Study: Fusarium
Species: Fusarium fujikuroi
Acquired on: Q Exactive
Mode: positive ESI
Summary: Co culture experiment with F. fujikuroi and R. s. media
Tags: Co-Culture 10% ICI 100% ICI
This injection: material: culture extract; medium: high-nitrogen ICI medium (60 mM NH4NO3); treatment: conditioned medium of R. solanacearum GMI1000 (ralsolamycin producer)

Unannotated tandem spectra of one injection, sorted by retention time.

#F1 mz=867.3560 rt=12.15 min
503.217:28 500.334:4 467.242:6 431.275:4 414.270:21 413.266:80 390.067:19 389.063:100 244.133:4 184.073:3 135.081:7

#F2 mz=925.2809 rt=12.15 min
561.205:22 560.210:35 559.207:100 558.377:3 524.232:3 523.230:12 473.188:3 472.195:4 471.190:18 454.296:4 436.218:2 435.214:12 390.066:4 389.063:22

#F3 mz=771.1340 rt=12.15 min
708.384:14 631.563:4 594.338:4 407.065:3 406.062:24 405.058:100 390.066:13 389.063:57 362.198:4 341.307:2 317.210:2 263.148:3 262.144:11 245.136:6 244.133:29 234.149:4 227.084:3 216.139:3 180.102:5 166.087:4 135.081:4 134.097:32 115.076:2 95.086:3 85.102:4 81.071:4 71.087:4 57.071:4

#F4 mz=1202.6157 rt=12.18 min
423.228:2 396.237:3 395.233:11 262.144:15 244.133:9 234.149:3 216.139:9 180.102:2 135.100:7 134.097:100 119.073:3

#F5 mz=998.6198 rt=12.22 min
472.191:11 416.306:2 415.304:26 414.300:100 355.264:13 340.269:6 339.292:14 339.267:18 332.223:3 321.258:15 252.158:2 243.211:3 238.143:3 229.196:2 229.159:3 215.180:9 201.164:10 189.164:3 175.148:6 161.132:3 158.081:10 135.118:2 76.040:12

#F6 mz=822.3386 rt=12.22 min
760.343:15 759.344:49 758.340:100 256.110:7 227.083:2 209.118:4 173.096:6 135.081:12

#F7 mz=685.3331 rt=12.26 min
599.342:2 598.336:6 596.286:3 595.286:3 389.063:5 263.148:2 262.144:12 235.153:2 234.149:15 135.100:9 134.097:100

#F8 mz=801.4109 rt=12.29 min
721.390:5 720.383:9 623.329:5 523.277:3 477.257:4 441.201:5 362.197:9 331.165:4 303.172:4 280.155:4 263.147:7 262.144:45 262.111:14 245.137:16 244.133:100 234.149:15 216.140:5 203.118:3 198.112:6 181.106:8 180.102:86 180.070:4 170.118:9 170.082:4 142.087:4 135.100:4 134.097:50 70.066:9

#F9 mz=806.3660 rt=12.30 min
744.373:9 743.370:46 742.367:100 581.282:3 240.136:14 173.097:2 135.081:2 134.097:2 84.082:4

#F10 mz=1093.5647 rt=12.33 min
505.243:3 504.239:16 488.230:8 487.233:30 486.230:100 485.227:13 484.232:4 470.222:2 469.223:15 468.219:46 467.213:19 465.195:3 456.300:2 455.296:9 454.293:12 449.202:2 424.232:4 414.301:3 395.256:2

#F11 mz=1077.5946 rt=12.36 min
559.287:5 559.206:2 558.283:17 542.310:4 506.279:9 490.274:2 489.272:28 488.268:100 472.268:2 471.264:18 470.260:56 455.295:5 454.293:36 414.299:3 395.255:2

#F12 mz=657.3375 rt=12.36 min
355.263:2 337.252:3 263.147:2 262.144:14 235.153:2 234.149:13 135.100:9 134.097:100 117.055:2

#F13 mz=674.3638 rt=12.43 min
672.371:4 613.353:5 612.350:5 585.356:4 584.354:3 525.341:2 524.334:3 469.292:2 337.253:2 263.148:5 262.144:26 235.152:3 234.149:20 173.096:2 145.050:2 135.100:9 135.081:2 134.097:100 117.055:3 105.070:2

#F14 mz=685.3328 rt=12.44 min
598.335:4 596.283:2 263.147:2 262.144:12 235.152:2 234.149:14 135.100:9 134.097:100

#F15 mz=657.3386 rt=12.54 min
570.335:2 542.347:4 355.264:3 263.147:2 262.144:14 235.153:2 234.149:13 135.100:10 134.097:100 117.055:3

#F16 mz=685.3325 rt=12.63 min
598.334:3 263.147:2 262.144:13 235.153:2 234.149:15 135.100:9 134.097:100

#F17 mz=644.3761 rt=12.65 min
558.376:3 558.313:7 557.366:27 557.304:20 556.361:100 555.336:3 470.294:3 469.291:11 468.316:4 467.314:8 413.268:2 173.096:3 143.071:2 135.081:3 115.076:3 89.060:2

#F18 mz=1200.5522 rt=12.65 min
1200.554:100 1041.473:2 1040.473:8 1039.468:11 1023.466:2 1022.463:3 1021.458:4 1008.445:3 1007.438:4 939.403:2 937.401:3 910.370:2 909.379:4 908.372:9 824.406:3 778.330:1 776.316:2 762.320:2 761.326:7 760.322:13 724.352:3 647.239:2 563.272:5 499.189:1 302.136:4 266.116:2 240.137:1 134.098:2

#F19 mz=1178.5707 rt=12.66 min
423.227:2 396.236:2 395.233:11 262.144:15 244.133:9 234.149:3 227.083:2 216.139:9 135.100:7 134.097:100 119.073:3

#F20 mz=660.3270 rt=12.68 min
647.312:7 646.309:45 645.306:100 574.356:3 572.340:6 571.346:4 571.264:4 570.341:5 543.348:3 542.347:4 478.230:3 477.227:11 467.315:4 343.155:3 337.253:3 288.131:8 287.128:43 213.091:15 210.121:2 209.117:17 193.087:2 191.108:2 173.096:5 143.071:2 135.081:15 134.097:3 101.061:2

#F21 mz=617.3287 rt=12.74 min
615.368:3 531.323:5 530.317:34 529.314:100 528.356:4 527.353:10 486.257:4 134.097:4 121.065:4 115.076:3

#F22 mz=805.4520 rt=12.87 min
494.260:5 493.258:13 457.237:4 326.184:6 325.180:28 281.175:7 263.164:4 210.121:7 209.118:51 191.107:14 184.074:4 174.100:4 173.096:24 161.096:3 147.081:5 136.084:11 135.081:100 134.097:3 133.065:4 119.086:4 107.049:3 73.066:5 71.086:3

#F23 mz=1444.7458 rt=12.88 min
423.226:2 396.235:2 395.233:13 262.144:15 244.133:9 234.148:3 216.138:9 180.102:2 135.100:6 134.097:100 119.074:4 118.066:2

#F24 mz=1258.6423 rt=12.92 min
396.235:3 395.232:12 262.144:13 244.134:8 234.149:3 216.139:7 180.102:2 143.086:2 135.100:8 134.097:100 119.073:4

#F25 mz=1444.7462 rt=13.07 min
423.227:3 396.237:2 395.233:12 262.144:16 244.133:9 234.149:3 216.139:9 180.102:2 143.086:2 135.100:5 134.097:100 119.073:5 118.066:2

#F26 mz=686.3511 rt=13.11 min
600.342:8 599.338:38 598.335:100 597.350:2 596.354:3 510.321:3 509.341:5 508.339:7 355.262:5 135.081:2 134.097:16 121.065:3 89.060:3 71.086:2

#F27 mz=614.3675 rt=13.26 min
528.355:5 527.354:38 526.351:100 454.292:4 263.147:3 262.144:14 235.152:2 234.149:12 135.100:9 134.097:82 121.065:2 89.061:2

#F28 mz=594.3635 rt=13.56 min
557.365:3 556.362:4 469.351:9 468.347:14 455.317:3 443.278:3 414.299:3 357.277:9 356.266:28 355.263:100 339.268:5 338.255:3 337.253:11 319.242:6 310.309:3 247.169:3 245.154:6 227.179:3 227.143:3 227.083:7 215.180:3 213.164:5 161.133:4 159.117:4 147.117:3 143.071:4 135.081:3 76.040:3

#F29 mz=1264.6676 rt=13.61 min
543.352:4 542.345:10 526.350:2 395.233:11 263.148:2 262.144:13 244.133:8 234.149:2 216.138:9 143.086:2 135.100:7 134.097:100 119.074:4 105.071:2

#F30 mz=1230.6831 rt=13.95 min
423.227:2 396.237:3 395.233:12 263.147:2 262.144:15 244.133:8 234.149:3 216.139:8 143.086:2 135.100:8 134.097:100 119.074:3

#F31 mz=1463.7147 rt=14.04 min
423.227:2 396.236:3 395.233:11 263.147:2 262.144:14 244.133:9 234.149:3 216.139:9 143.086:2 135.101:8 134.097:100 119.073:5 118.065:2

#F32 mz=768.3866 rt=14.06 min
627.535:3 513.223:4 512.228:5 511.225:10 493.258:6 341.305:6 326.184:4 325.180:16 281.174:3 280.126:5 279.123:16 229.080:23 228.087:9 227.083:62 209.118:14 191.107:6 173.096:13 145.050:18 136.084:11 135.081:100 109.102:2 107.050:3 95.086:3 81.071:2 73.066:2 71.087:2

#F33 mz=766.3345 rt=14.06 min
687.316:3 563.264:4 513.221:2 512.229:3 511.225:13 493.257:2 325.180:15 280.126:5 279.123:33 261.112:5 229.080:10 228.087:6 227.083:79 209.118:7 191.107:5 173.096:14 146.054:2 145.050:33 136.084:6 135.081:100 117.055:5 107.050:3

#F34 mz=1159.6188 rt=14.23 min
593.310:3 592.307:33 591.304:100 492.255:2 491.251:11 330.168:4

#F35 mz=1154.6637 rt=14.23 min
469.270:2 263.147:10 262.144:67 235.152:5 234.149:32 135.100:7 134.097:100

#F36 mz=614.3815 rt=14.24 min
527.335:3 525.318:2 395.255:3 263.147:5 262.144:30 235.152:4 234.149:22 208.134:3 135.100:9 134.097:100 121.065:3 89.061:2 87.045:5

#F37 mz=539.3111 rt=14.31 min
397.272:4 355.263:3 282.278:6 233.137:3 232.133:21 205.142:5 204.139:37 135.100:10 134.097:100 105.071:2 89.061:3 85.102:2 71.087:3

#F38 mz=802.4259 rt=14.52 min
362.197:7 263.147:5 262.144:30 244.133:11 235.153:3 234.149:17 184.074:5 135.100:9 134.097:100 89.061:3

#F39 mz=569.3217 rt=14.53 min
482.321:3 454.292:7 357.278:2 355.263:6 337.253:2 263.147:2 262.144:12 235.152:2 234.149:12 208.134:2 135.100:10 134.097:100 73.066:3

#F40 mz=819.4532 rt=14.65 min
363.200:3 362.196:11 263.147:7 262.144:45 245.136:2 244.133:13 235.152:3 234.149:24 184.074:5 135.100:9 134.097:100

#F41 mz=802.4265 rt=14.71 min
731.397:2 362.196:6 337.254:4 263.147:5 262.144:30 245.136:2 244.133:12 234.149:19 184.074:7 135.100:8 134.097:100 89.060:3 71.087:3

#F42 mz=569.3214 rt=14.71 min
483.321:3 482.323:9 454.294:3 397.272:6 357.278:5 356.267:2 355.263:5 263.148:3 262.144:11 235.152:3 234.149:12 227.083:2 135.100:11 134.097:100 107.967:3 89.061:5 87.045:2 86.061:3 85.102:3 73.066:5 71.087:5 57.071:3

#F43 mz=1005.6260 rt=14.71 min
543.330:3 485.290:2 431.277:5 414.269:25 413.266:100 398.275:6 397.271:21 132.987:2

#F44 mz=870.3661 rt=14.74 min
793.353:7 763.346:4 752.334:7 751.340:37 750.337:79 737.319:8 736.317:45 735.314:100 706.338:2 705.334:7 665.334:3 663.326:4 662.317:9 648.302:8 647.302:9 607.264:8 577.251:2 535.239:2 534.239:3 397.270:11 239.089:15 227.084:2 225.073:8 184.074:17 135.081:9 134.096:3 73.066:2 67.016:3

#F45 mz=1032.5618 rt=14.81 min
570.266:3 507.269:2 486.291:9 485.287:30 419.253:4 398.275:26 397.271:100 132.988:16 107.967:9

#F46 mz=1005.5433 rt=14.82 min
544.247:3 543.329:4 543.245:8 508.271:3 507.269:15 486.289:4 485.288:12 431.277:6 420.257:4 419.253:18 414.270:24 413.266:100 398.275:14 397.271:60 133.991:2 132.988:73 82.946:3 80.949:22

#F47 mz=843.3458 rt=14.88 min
843.348:100 808.383:5 807.370:8 757.332:28 756.335:43 755.466:3 755.333:71 743.299:6 720.362:8 719.355:22 707.323:2 514.227:3 513.225:3 326.185:3 325.181:5 230.085:9 229.080:22 227.083:22 209.117:13 191.107:8 184.074:94 173.096:14 143.071:3 136.084:15 135.081:58 89.061:2 86.097:6 73.066:3

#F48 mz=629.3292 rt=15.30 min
543.320:6 542.316:36 541.311:100 540.367:25 471.307:7 454.301:3 453.298:9 100.113:3 89.060:3 85.102:3 71.087:2 57.071:2

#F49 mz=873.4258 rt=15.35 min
595.260:4 435.184:5 434.181:22 364.177:3 362.196:6 355.262:5 335.130:4 334.129:30 317.122:5 316.118:26 306.134:24 264.120:2 263.147:9 262.144:53 246.113:6 245.137:13 244.133:94 236.127:5 234.149:21 228.101:8 218.118:28 216.138:6 135.100:7 134.097:100 89.061:5 71.086:2

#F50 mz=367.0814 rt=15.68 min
367.081:100 354.074:1

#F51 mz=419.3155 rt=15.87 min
377.263:6 376.259:31 171.138:4 167.034:5 150.027:9 149.024:100 143.071:4 105.070:4 100.113:4 97.102:3 89.060:3 86.105:3 85.102:50 72.090:6 71.087:98 69.071:3 59.050:4 57.071:35
